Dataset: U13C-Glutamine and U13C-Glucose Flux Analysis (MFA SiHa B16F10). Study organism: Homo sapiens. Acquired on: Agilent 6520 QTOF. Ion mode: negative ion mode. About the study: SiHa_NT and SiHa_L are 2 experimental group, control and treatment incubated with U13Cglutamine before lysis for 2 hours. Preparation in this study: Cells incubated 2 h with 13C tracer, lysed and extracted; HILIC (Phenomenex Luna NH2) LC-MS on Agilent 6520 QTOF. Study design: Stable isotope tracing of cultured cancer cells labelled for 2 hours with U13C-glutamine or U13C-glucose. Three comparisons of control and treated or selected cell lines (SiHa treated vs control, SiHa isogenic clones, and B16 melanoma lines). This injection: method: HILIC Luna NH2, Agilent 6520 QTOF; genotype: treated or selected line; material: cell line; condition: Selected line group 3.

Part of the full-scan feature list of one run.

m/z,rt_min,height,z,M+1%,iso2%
347.083,4.76,1.1e3,-,-,-
874.611,4.77,2.6e3,-,-,-
299.090,4.77,2.0e3,-,-,-
235.180,4.77,1.6e3,-,-,-
187.092,4.79,1.5e3,-,-,-
304.153,4.79,1.4e3,-,-,-
284.117,4.79,1.1e3,-,-,-
873.619,4.81,4.4e3,-,-,-
297.139,4.81,2.5e3,-,-,-
794.556,4.82,1.5e3,-,-,-
303.145,4.84,4.4e3,-,-,-
146.030,4.84,1.3e3,-,-,-
874.622,4.86,2.6e3,-,-,-
359.120,4.86,1.2e3,-,-,-
479.174,4.87,1.3e3,-,-,-
897.612,4.87,1.1e3,1,75,-
318.136,4.91,2.0e3,-,-,-
347.076,4.92,1.2e3,-,-,-
303.138,4.94,4.6e3,-,-,-
373.167,4.94,3.3e3,-,-,-
594.509,4.94,1.6e3,-,-,-
895.614,4.96,4.1e3,1,59,33
349.150,4.96,2.7e3,-,-,-
319.114,4.96,1.7e3,-,-,-
345.134,4.97,3.2e3,-,-,-
476.177,5.01,3.4e3,-,-,-
89.041,5.01,2.0e3,-,-,-
315.143,5.01,1.7e3,-,-,-
518.227,5.02,2.7e3,-,-,-
338.036,5.02,2.6e3,-,-,-
874.602,5.02,2.5e3,-,-,-
304.147,5.02,1.3e3,-,-,-
389.307,5.04,1.8e3,-,-,-
472.182,5.04,1.1e3,-,-,-
304.030,5.06,1.6e3,-,-,-
318.130,5.06,1.6e3,-,-,-
935.630,5.06,1.2e3,-,-,-
367.104,5.07,1.4e3,-,-,-
347.078,5.09,1.4e3,-,-,-
483.218,5.09,1.3e3,-,-,-
422.179,5.09,1.1e3,-,-,-
477.182,5.09,1.1e3,-,-,-
376.143,5.11,4.4e3,-,-,-
483.212,5.11,1.6e3,-,-,-
103.055,5.11,1.6e3,-,-,-
173.117,5.11,1.3e3,-,-,-
388.166,5.12,2.7e3,-,-,-
287.103,5.12,1.5e3,-,-,-
443.161,5.12,1.4e3,-,-,-
255.130,5.12,1.4e3,-,-,-
391.159,5.12,1.4e3,-,-,-
922.636,5.14,1.6e3,-,-,-
177.041,5.14,1.2e3,-,-,-
819.571,5.16,2.8e3,-,-,-
290.044,5.16,1.1e3,-,-,-
934.629,5.17,2.0e3,-,-,-
315.140,5.17,1.9e3,-,-,-
848.597,5.17,1.7e3,-,-,-
742.538,5.17,1.2e3,1,46,-
390.157,5.19,4.2e3,-,-,-
335.122,5.19,2.6e3,-,-,-
246.074,5.19,1.6e3,-,-,-
311.117,5.19,1.2e3,-,-,-
377.052,5.19,1.2e3,-,-,-
557.236,5.19,1.1e3,-,-,-
921.634,5.21,2.6e3,-,-,-
377.148,5.21,1.4e3,-,-,-
356.134,5.22,4.8e3,-,-,-
158.126,5.22,2.4e3,-,-,-
248.974,5.22,2.2e3,-,-,-
349.154,5.22,1.7e3,-,-,-
352.145,5.22,1.5e3,-,-,-
879.588,5.22,1.4e3,1,72,-
347.082,5.22,1.2e3,-,-,-
519.183,5.24,1.9e3,-,-,-
515.190,5.24,1.3e3,-,-,-
905.605,5.24,1.2e3,-,-,-
818.567,5.26,4.3e3,-,-,-
310.126,5.26,3.3e3,-,-,-
960.644,5.26,1.9e3,-,-,-
850.579,5.26,1.3e3,-,-,-
391.150,5.26,1.1e3,-,-,-
193.053,5.27,4.2e3,-,-,-
143.107,5.27,3.3e3,-,-,-
299.081,5.27,2.8e3,-,-,-
493.195,5.27,2.4e3,-,-,-
415.156,5.27,2.1e3,-,-,-
869.583,5.27,1.7e3,-,-,-
374.130,5.27,1.6e3,-,-,-
359.121,5.27,1.2e3,-,-,-
821.569,5.27,1.2e3,-,-,-
878.586,5.27,1.1e3,-,-,-
738.508,5.29,2.7e3,-,-,-
746.512,5.31,4.3e3,-,-,-
335.115,5.31,2.8e3,-,-,-
429.163,5.31,2.1e3,-,-,-
913.600,5.31,1.1e3,-,-,-
407.158,5.34,2.4e3,1,32,-
871.582,5.34,1.6e3,-,-,-
377.144,5.34,1.1e3,-,-,-
